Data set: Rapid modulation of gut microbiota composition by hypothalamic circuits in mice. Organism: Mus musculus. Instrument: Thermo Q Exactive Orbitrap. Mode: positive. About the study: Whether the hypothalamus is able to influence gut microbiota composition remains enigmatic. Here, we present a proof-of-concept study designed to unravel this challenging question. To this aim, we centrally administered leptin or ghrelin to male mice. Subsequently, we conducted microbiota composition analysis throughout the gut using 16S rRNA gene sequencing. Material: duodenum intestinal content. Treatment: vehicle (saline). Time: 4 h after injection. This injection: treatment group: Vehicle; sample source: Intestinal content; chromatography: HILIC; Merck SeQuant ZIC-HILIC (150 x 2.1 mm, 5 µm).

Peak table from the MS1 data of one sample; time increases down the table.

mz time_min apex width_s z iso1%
261.108 4.35 1.5e5 16 - -
174.149 4.35 7.7e4 32 - -
201.087 4.35 6.5e4 13 - -
326.305 4.35 5.4e4 62 - -
440.352 4.35 4.2e4 33 - -
84.081 4.41 1.3e6 13 - -
100.076 4.41 9.5e5 13 - -
155.107 4.41 2.9e5 16 - -
324.289 4.41 1.8e5 16 1 27
513.300 4.41 1.1e5 16 - -
140.143 4.41 6.6e4 23 - -
417.234 4.41 5.1e4 23 - -
137.101 4.41 4.9e4 13 - -
269.101 4.46 6.1e5 16 - -
166.072 4.46 5.0e5 13 - -
174.103 4.46 4.0e5 16 - -
312.130 4.46 3.7e5 13 - -
169.076 4.46 3.5e5 13 - -
268.119 4.46 2.8e5 13 - -
83.040 4.46 2.6e5 75 - -
121.040 4.46 2.4e5 13 - -
160.170 4.46 1.8e5 19 - -
430.368 4.46 1.6e5 33 1 29
92.002 4.46 1.4e5 13 - -
573.356 4.46 1.4e5 13 - -
67.025 4.46 1.2e5 16 - -
180.088 4.46 1.1e5 19 - -
244.129 4.46 1.0e5 26 - -
123.085 4.46 1.0e5 49 - -
794.587 4.46 9.5e4 13 - -
373.207 4.46 8.3e4 19 - -
229.133 4.46 7.3e4 46 - -
75.100 4.46 6.9e4 91 - -
197.092 4.46 6.4e4 19 - -
788.543 4.46 6.4e4 19 - -
681.995 4.46 5.9e4 19 - -
249.054 4.46 5.7e4 49 - -
112.076 4.46 5.2e4 42 - -
83.069 4.46 4.5e4 26 - -
100.076 4.52 1.4e6 13 - -
118.086 4.52 1.4e6 23 - -
137.050 4.52 1.3e6 16 - -
404.142 4.52 8.7e5 13 - -
178.072 4.52 8.2e5 16 - -
102.091 4.52 7.9e5 55 - -
72.081 4.52 7.8e5 101 1 6
102.066 4.52 7.6e5 42 - -
137.039 4.52 6.3e5 16 1 17
108.068 4.52 5.8e5 262 - -
137.090 4.52 4.8e5 10 - -
190.134 4.52 4.4e5 16 - -
650.322 4.52 4.2e5 16 1 50
636.342 4.52 4.2e5 16 1 48
60.045 4.52 4.2e5 78 - -
67.042 4.52 3.8e5 72 - -
764.543 4.52 3.4e5 19 1 51
137.034 4.52 2.4e5 10 - -
552.207 4.52 2.4e5 23 1 26
150.128 4.52 2.0e5 29 - -
634.326 4.52 1.9e5 10 - -
792.575 4.52 1.9e5 19 1 47
139.131 4.52 1.9e5 32 - -
79.990 4.52 1.5e5 59 - -
131.090 4.52 1.5e5 94 - -
293.186 4.52 1.2e5 13 - -
175.002 4.52 1.1e5 13 - -
300.289 4.52 1.1e5 16 - -
272.160 4.52 1.0e5 13 - -
299.036 4.52 1.0e5 16 - -
140.070 4.52 1.0e5 16 - -
62.060 4.52 9.1e4 81 - -
868.457 4.52 8.8e4 13 - -
380.315 4.52 8.3e4 13 - -
294.227 4.52 7.5e4 137 - -
377.324 4.52 6.3e4 42 - -
347.135 4.52 6.2e4 16 - -
155.118 4.52 5.9e4 42 - -
238.144 4.52 5.6e4 39 - -
215.139 4.52 5.6e4 59 - -
357.212 4.52 5.0e4 16 - -
401.239 4.52 5.0e4 23 - -
167.081 4.52 4.9e4 75 - -
153.066 4.52 4.8e4 42 - -
184.108 4.52 4.7e4 19 - -
226.165 4.52 4.6e4 91 - -
342.300 4.52 4.6e4 19 - -
533.128 4.52 4.3e4 16 - -
360.274 4.52 4.3e4 16 - -
154.086 4.52 4.2e4 52 - -
195.149 4.52 4.2e4 55 - -
502.498 4.52 3.9e4 49 - -
577.214 4.52 3.6e4 13 - -
183.092 4.57 1.1e6 23 1 11
84.057 4.57 6.7e5 72 - -
766.559 4.57 5.8e5 26 1 50
344.315 4.57 4.9e5 16 1 24
652.338 4.57 4.0e5 16 - -
154.072 4.57 3.6e5 16 - -
159.028 4.57 3.1e5 13 - -
671.219 4.57 2.8e5 16 - -
274.081 4.57 2.5e5 13 - -
83.080 4.57 1.9e5 23 - -
885.570 4.57 1.9e5 13 - -
290.134 4.57 1.8e5 23 - -
250.104 4.57 1.5e5 13 - -
119.035 4.57 1.5e5 16 - -
883.553 4.57 1.4e5 13 - -
160.062 4.57 1.1e5 13 - -
115.123 4.57 8.9e4 19 - -
182.104 4.57 8.4e4 13 - -
333.123 4.57 8.0e4 23 - -
310.139 4.57 6.5e4 13 - -
293.149 4.57 4.9e4 29 - -
126.091 4.57 4.8e4 39 - -
282.119 4.57 4.4e4 62 - -
162.112 4.57 4.4e4 23 - -
132.066 4.57 4.2e4 62 - -
209.138 4.57 4.2e4 75 - -
387.223 4.62 1.4e5 23 - -
476.217 4.62 6.9e4 13 - -
272.100 4.67 6.0e5 13 - -
446.399 4.67 3.9e5 29 1 36
173.107 4.67 3.0e5 36 - -
200.107 4.67 2.4e5 32 - -
522.197 4.67 2.0e5 19 1 30
360.165 4.67 9.5e4 32 - -
331.095 4.67 8.7e4 26 - -
567.350 4.67 8.7e4 19 - -
394.189 4.67 7.7e4 13 - -
155.081 4.67 6.9e4 52 - -
458.202 4.67 6.6e4 23 - -
125.107 4.67 6.4e4 39 - -
258.206 4.67 6.3e4 29 - -
144.175 4.67 5.2e4 36 - -
168.123 4.67 4.9e4 78 - -
475.171 4.67 4.6e4 13 - -
188.092 4.67 3.7e4 42 - -
276.101 4.73 1.0e5 23 - -
160.133 4.78 4.6e5 23 1 11
151.123 4.78 3.0e5 32 - -
168.138 4.78 2.9e5 23 - -
150.077 4.78 1.1e5 36 - -
324.141 4.78 1.1e5 13 - -
238.134 4.78 8.1e4 16 - -
267.097 4.78 7.7e4 16 - -
226.107 4.78 6.4e4 26 - -
449.249 4.78 6.3e4 13 - -
136.067 4.78 5.5e4 13 - -
154.123 4.78 4.9e4 13 - -
218.211 4.78 4.8e4 13 - -
105.953 4.78 4.6e4 75 - -
189.079 4.78 4.3e4 26 - -
130.050 4.84 1.3e6 16 1 7
88.039 4.84 7.9e5 78 - -
259.201 4.84 4.5e5 16 1 14
88.076 4.84 4.3e5 52 - -
229.170 4.84 3.9e5 13 1 14
172.060 4.84 3.8e5 16 - -
334.160 4.84 3.7e5 16 - -
60.081 4.84 3.2e5 49 - -
98.060 4.84 3.1e5 150 - -
526.264 4.84 2.8e5 16 1 29
195.123 4.84 2.2e5 88 - -
263.154 4.84 2.1e5 16 - -
129.066 4.84 2.0e5 45 - -
171.076 4.84 2.0e5 20 - -
84.044 4.84 1.3e5 117 - -
273.123 4.84 1.1e5 16 - -
147.076 4.84 9.2e4 20 - -
182.081 4.84 9.2e4 36 - -
211.069 4.84 8.8e4 16 - -
676.333 4.84 8.5e4 13 - -
186.076 4.84 8.3e4 16 - -
340.125 4.84 8.1e4 13 - -
232.079 4.84 7.8e4 13 - -
280.154 4.84 7.6e4 23 - -
585.324 4.84 7.4e4 16 - -
117.074 4.84 6.6e4 68 - -
589.351 4.84 6.2e4 16 - -
158.096 4.84 6.2e4 78 - -
216.232 4.84 4.7e4 13 - -
181.072 4.84 4.6e4 85 - -
81.048 4.84 4.4e4 49 - -
251.185 4.84 4.0e4 94 - -
114.062 4.84 3.5e4 20 - -
247.129 4.89 8.8e5 16 1 10
229.118 4.89 7.3e5 16 - -
220.100 4.89 6.4e5 20 1 9
358.331 4.89 2.7e5 20 1 26
372.285 4.89 2.2e5 20 - -
168.065 4.89 1.9e5 39 - -
189.102 4.89 1.3e5 33 - -
141.113 4.89 1.3e5 45 - -
232.118 4.89 9.0e4 36 - -
251.091 4.89 9.0e4 13 - -
100.112 4.89 7.7e4 49 - -
503.246 4.89 7.4e4 13 - -
130.061 4.89 7.2e4 39 - -
224.107 4.89 5.8e4 13 - -
297.185 4.89 5.7e4 16 - -
